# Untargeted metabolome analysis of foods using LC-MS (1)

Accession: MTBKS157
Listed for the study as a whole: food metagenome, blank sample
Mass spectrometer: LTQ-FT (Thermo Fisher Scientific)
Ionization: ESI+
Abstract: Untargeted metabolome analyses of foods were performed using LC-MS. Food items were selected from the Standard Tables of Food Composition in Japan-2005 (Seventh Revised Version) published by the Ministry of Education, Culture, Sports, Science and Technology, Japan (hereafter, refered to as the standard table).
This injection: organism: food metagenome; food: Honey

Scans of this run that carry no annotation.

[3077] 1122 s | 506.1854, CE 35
{182.0408 = 2; 326.2073 = 9; 470.2254 = 4; 488.1675 = 100}

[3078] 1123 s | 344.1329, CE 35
{326.1651 = 43; 327.1589 = 100}

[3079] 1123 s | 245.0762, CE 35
{112.9955 = 100; 178.0738 = 16; 179.0947 = 7; 196.0840 = 2; 209.1286 = 2; 227.0144 = 12}

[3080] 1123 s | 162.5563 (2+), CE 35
{84.8842 = 4; 96.9655 = 5; 99.0131 = 2; 107.0137 = 2; 114.9826 = 10; 116.9067 = 100; 120.8942 = 2; 126.9279 = 14; 134.8533 = 22; 144.9456 = 86}

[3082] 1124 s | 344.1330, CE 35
{326.1083 = 100}

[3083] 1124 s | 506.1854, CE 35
{326.2050 = 10; 470.1678 = 4; 488.2659 = 100}

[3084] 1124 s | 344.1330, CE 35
{326.1757 = 23; 327.1691 = 100}

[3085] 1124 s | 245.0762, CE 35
{112.9300 = 100; 178.0051 = 22; 179.1168 = 7; 196.0158 = 3; 197.0288 = 3; 198.2184 = 5; 199.0306 = 2; 217.1258 = 2; 227.0034 = 23}

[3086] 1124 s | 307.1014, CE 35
{116.8820 = 4; 123.0037 = 3; 126.9775 = 11; 128.8945 = 2; 130.0120 = 17; 145.0356 = 5; 161.1234 = 4; 162.8848 = 10; 165.0858 = 3; 198.9070 = 3; 210.0987 = 3; 211.0938 = 5; 217.1287 = 25; 222.9826 = 5; 225.0803 = 4; 229.0666 = 4; 231.0298 = 2; 241.0642 = 4; 246.7866 = 7; 252.8714 = 5; 259.1294 = 8; 261.1723 = 5; 262.1837 = 2; 265.0652 = 2; 271.0575 = 28; 279.1765 = 6; 288.9738 = 100; 299.1936 = 3}

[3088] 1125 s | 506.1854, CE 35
{182.0328 = 2; 326.1938 = 12; 344.2178 = 2; 470.2806 = 3; 488.1707 = 100}

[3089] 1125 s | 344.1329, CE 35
{326.1690 = 59; 327.1534 = 100}

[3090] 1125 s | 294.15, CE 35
{248.1413 = 2; 276.1386 = 100}

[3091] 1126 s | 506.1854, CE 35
{182.1631 = 2; 183.1294 = 2; 326.1956 = 4; 327.2529 = 9; 471.2399 = 5; 488.1595 = 25; 489.1957 = 100}

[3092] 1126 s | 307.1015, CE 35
{116.9496 = 3; 126.8970 = 7; 128.8643 = 3; 130.0443 = 9; 143.0208 = 3; 144.9724 = 16; 163.0176 = 9; 181.0007 = 5; 198.8112 = 5; 211.0143 = 6; 215.0966 = 3; 217.1365 = 13; 225.0603 = 6; 228.9897 = 9; 237.1539 = 2; 241.0869 = 5; 242.9165 = 17; 247.0896 = 2; 253.1516 = 6; 258.9808 = 6; 261.0174 = 17; 265.2494 = 3; 269.7664 = 13; 271.1115 = 35; 279.0459 = 7; 286.1425 = 7; 289.2042 = 100; 299.2106 = 4}

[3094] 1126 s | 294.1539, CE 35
{248.1292 = 2; 276.2140 = 100}

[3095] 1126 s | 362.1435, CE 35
{136.1074 = 2; 164.9503 = 5; 182.0327 = 100; 315.0930 = 2; 316.2784 = 2; 326.3241 = 2; 343.2470 = 4; 344.1393 = 7}

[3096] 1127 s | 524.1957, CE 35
{165.0675 = 21; 181.9774 = 100; 344.1688 = 3; 432.9031 = 2; 441.2814 = 3; 487.1329 = 2; 488.3403 = 3; 505.4978 = 8; 506.1560 = 30}

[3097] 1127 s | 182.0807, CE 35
{136.0051 = 21; 164.9392 = 100}

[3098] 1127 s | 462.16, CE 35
{136.1276 = 3; 164.9707 = 9; 182.0622 = 100; 281.1362 = 5; 444.2174 = 10}

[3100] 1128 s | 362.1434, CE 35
{135.9624 = 3; 165.0650 = 8; 181.9918 = 100; 315.2298 = 2; 316.2404 = 2; 344.2321 = 6}

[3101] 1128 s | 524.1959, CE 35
{165.0450 = 10; 181.9545 = 100; 344.0613 = 3; 487.4346 = 3; 505.1680 = 2; 506.1608 = 21}

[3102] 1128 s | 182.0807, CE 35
{136.0331 = 20; 164.9504 = 100}

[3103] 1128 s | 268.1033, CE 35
{135.9447 = 100}

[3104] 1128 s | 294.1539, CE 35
{248.1754 = 2; 276.2045 = 100}

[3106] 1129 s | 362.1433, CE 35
{136.0522 = 3; 165.0319 = 7; 182.0020 = 100; 315.1357 = 5; 316.2474 = 4; 344.1911 = 5}

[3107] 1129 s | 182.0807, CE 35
{135.9862 = 22; 164.9482 = 100}

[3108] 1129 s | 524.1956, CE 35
{165.0421 = 16; 182.0592 = 100; 344.2571 = 4; 485.9969 = 4; 505.9385 = 30}

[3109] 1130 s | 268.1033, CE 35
{136.0331 = 100}

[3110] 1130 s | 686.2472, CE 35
{246.7547 = 4; 258.8566 = 6; 270.9348 = 9; 289.0087 = 11; 307.0525 = 4; 324.3709 = 10; 325.0334 = 100; 342.8986 = 10; 344.1760 = 23; 373.0228 = 2; 438.5074 = 2; 486.8431 = 11; 504.9590 = 2; 506.0889 = 16; 523.4632 = 12; 524.1574 = 94; 668.2824 = 31}

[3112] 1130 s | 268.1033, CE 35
{135.9502 = 100}

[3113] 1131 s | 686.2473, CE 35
{253.0941 = 3; 289.0489 = 21; 325.0463 = 100; 344.1270 = 16; 450.6733 = 2; 486.4968 = 5; 487.1461 = 3; 505.1202 = 4; 506.1830 = 15; 523.5267 = 11; 524.1317 = 96; 614.3338 = 3; 649.5679 = 4; 668.3204 = 20}

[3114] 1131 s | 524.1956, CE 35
{164.9575 = 16; 166.0627 = 8; 182.0252 = 100; 183.0428 = 86; 345.2795 = 7; 363.2749 = 6; 464.7536 = 2; 479.3227 = 2; 489.3236 = 3; 507.0871 = 34; 516.4464 = 2}

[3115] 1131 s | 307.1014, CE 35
{116.9615 = 3; 127.0292 = 3; 130.0103 = 3; 144.8912 = 9; 162.8529 = 6; 168.9122 = 3; 180.9677 = 4; 199.0227 = 5; 211.1207 = 4; 215.1128 = 2; 216.9458 = 3; 229.1223 = 5; 234.9862 = 3; 241.0278 = 9; 242.8076 = 5; 247.0366 = 3; 253.0327 = 9; 259.0886 = 2; 261.0071 = 12; 270.9402 = 32; 275.7167 = 6; 278.8982 = 8; 289.1083 = 100; 298.7141 = 10}

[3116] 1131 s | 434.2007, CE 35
{136.0448 = 3; 147.0090 = 4; 164.9189 = 12; 182.0585 = 100; 415.8014 = 4; 416.5083 = 2}

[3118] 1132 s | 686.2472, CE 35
{270.8204 = 11; 288.9397 = 24; 325.0573 = 57; 342.8067 = 18; 344.1199 = 16; 418.8483 = 2; 432.7475 = 7; 450.8417 = 5; 486.7509 = 21; 488.2175 = 2; 504.8780 = 8; 506.1389 = 5; 522.7375 = 3; 523.9213 = 100; 524.6463 = 4; 566.1861 = 2; 627.1207 = 5; 649.5366 = 2}

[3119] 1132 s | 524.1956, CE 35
{148.0387 = 5; 165.0039 = 19; 165.9907 = 10; 182.0938 = 100; 183.0894 = 72; 325.8019 = 4; 343.9843 = 3; 363.3232 = 3; 429.3677 = 2; 435.2429 = 4; 479.2236 = 3; 506.4169 = 11; 507.2398 = 25}

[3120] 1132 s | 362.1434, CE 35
{165.0425 = 13; 166.1131 = 3; 182.0649 = 100; 183.0895 = 34; 315.1074 = 2; 316.1769 = 3; 345.1572 = 6}

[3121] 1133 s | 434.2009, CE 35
{135.9821 = 2; 147.0407 = 3; 164.9603 = 15; 181.9922 = 100; 253.0626 = 3; 398.2607 = 3; 415.7313 = 3}

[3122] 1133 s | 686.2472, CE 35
{253.2449 = 9; 260.0286 = 13; 272.1682 = 10; 289.0475 = 13; 325.2047 = 81; 325.9901 = 100; 327.3937 = 7; 343.0380 = 79; 345.1069 = 59; 420.1061 = 11; 421.9095 = 17; 485.6964 = 7; 505.1498 = 10; 507.1118 = 12; 523.8633 = 7; 525.0165 = 39; 531.0389 = 7; 535.2591 = 14; 596.2238 = 41; 640.3796 = 40; 668.2808 = 7; 669.4309 = 40; 670.1901 = 22}

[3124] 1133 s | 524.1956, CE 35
{162.0754 = 4; 165.0011 = 18; 166.0695 = 4; 182.0052 = 98; 183.0322 = 100; 271.7888 = 7; 289.9487 = 4; 345.3782 = 3; 386.9583 = 3; 427.1500 = 3; 498.2470 = 14; 507.0136 = 72; 507.7757 = 4}

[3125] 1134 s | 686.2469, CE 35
{231.1403 = 8; 235.1979 = 3; 253.0187 = 4; 260.0633 = 11; 272.2033 = 9; 277.0116 = 17; 288.8895 = 6; 324.8923 = 88; 326.0107 = 100; 337.0109 = 5; 342.7382 = 10; 344.0688 = 22; 345.0390 = 14; 386.3235 = 4; 464.9561 = 4; 486.8868 = 5; 488.1265 = 5; 506.0132 = 7; 507.0869 = 20; 524.1508 = 66; 524.7889 = 84; 525.4219 = 18; 526.5953 = 3; 539.2176 = 4; 589.2460 = 4; 667.2206 = 9; 668.3361 = 17; 669.2115 = 83}

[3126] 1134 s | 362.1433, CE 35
{136.1007 = 2; 165.0194 = 9; 166.0681 = 3; 182.0501 = 100; 182.9560 = 18; 195.0330 = 4; 200.1221 = 2; 215.1738 = 2; 272.3090 = 9; 273.0583 = 2; 280.2299 = 6; 299.7507 = 5; 301.1040 = 5; 309.1842 = 2; 315.1321 = 11; 316.1982 = 61; 317.1831 = 18; 318.8128 = 5; 321.6561 = 2; 325.0660 = 2; 327.2580 = 4; 334.3306 = 4; 344.1893 = 26; 345.1574 = 32; 353.8613 = 4}

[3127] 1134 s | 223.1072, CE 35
{96.9103 = 7; 127.1168 = 3; 156.1511 = 2; 156.8573 = 12; 158.8972 = 7; 163.0349 = 3; 168.9111 = 8; 174.9958 = 4; 176.9638 = 57; 181.0465 = 4; 186.9830 = 27; 192.8667 = 11; 195.0646 = 6; 204.9601 = 100; 207.1095 = 2}

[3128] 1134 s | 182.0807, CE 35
{136.0346 = 3; 136.9964 = 17; 165.9240 = 100}

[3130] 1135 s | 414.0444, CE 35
{294.0146 = 13; 324.0358 = 100; 354.1170 = 2; 365.9948 = 2; 395.9323 = 19}

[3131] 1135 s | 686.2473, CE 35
{260.0307 = 4; 271.1126 = 5; 288.8608 = 4; 290.0925 = 5; 308.2161 = 9; 325.0563 = 64; 325.9934 = 72; 344.2072 = 5; 345.1564 = 35; 397.4556 = 6; 409.3761 = 6; 434.2120 = 8; 468.9537 = 6; 469.8690 = 7; 486.7750 = 6; 507.2335 = 17; 524.1232 = 50; 524.8847 = 100; 664.2492 = 13; 668.6411 = 16}

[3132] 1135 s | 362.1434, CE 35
{165.0071 = 4; 182.0282 = 100; 183.0669 = 40; 201.1265 = 7; 214.9761 = 4; 267.2502 = 4; 271.1298 = 4; 272.0330 = 15; 273.0881 = 4; 275.2485 = 5; 281.1927 = 8; 285.1211 = 4; 289.2122 = 5; 290.8643 = 9; 297.0623 = 7; 298.1155 = 5; 303.2327 = 16; 309.0900 = 5; 315.0904 = 13; 316.2294 = 68; 317.2266 = 29; 321.9200 = 8; 326.6814 = 10; 327.3806 = 14; 336.2039 = 4; 344.4148 = 36; 345.3464 = 61; 354.1286 = 5}

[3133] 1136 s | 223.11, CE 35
{96.9505 = 8; 110.9058 = 3; 145.1730 = 3; 158.9102 = 6; 163.0078 = 6; 168.9378 = 10; 176.9085 = 51; 186.9096 = 39; 193.1133 = 7; 195.0655 = 2; 204.9637 = 100}

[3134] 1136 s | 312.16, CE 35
{131.9571 = 4; 186.2077 = 2; 198.1299 = 100; 222.0801 = 6; 227.7660 = 2; 234.1884 = 2; 235.9060 = 2; 252.1782 = 3; 271.2562 = 3; 276.1393 = 4; 294.2355 = 31}

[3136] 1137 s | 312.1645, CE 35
{132.0806 = 100; 145.0450 = 2; 156.1026 = 2; 183.7953 = 6; 198.0787 = 53; 200.0994 = 2; 252.8388 = 7; 270.7259 = 8; 275.8123 = 2; 293.1551 = 2; 294.1947 = 13}

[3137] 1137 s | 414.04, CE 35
{213.0955 = 3; 236.1685 = 4; 252.2888 = 2; 294.0677 = 12; 324.0667 = 100; 354.1990 = 3; 378.0084 = 7; 395.6756 = 24; 396.3172 = 28}
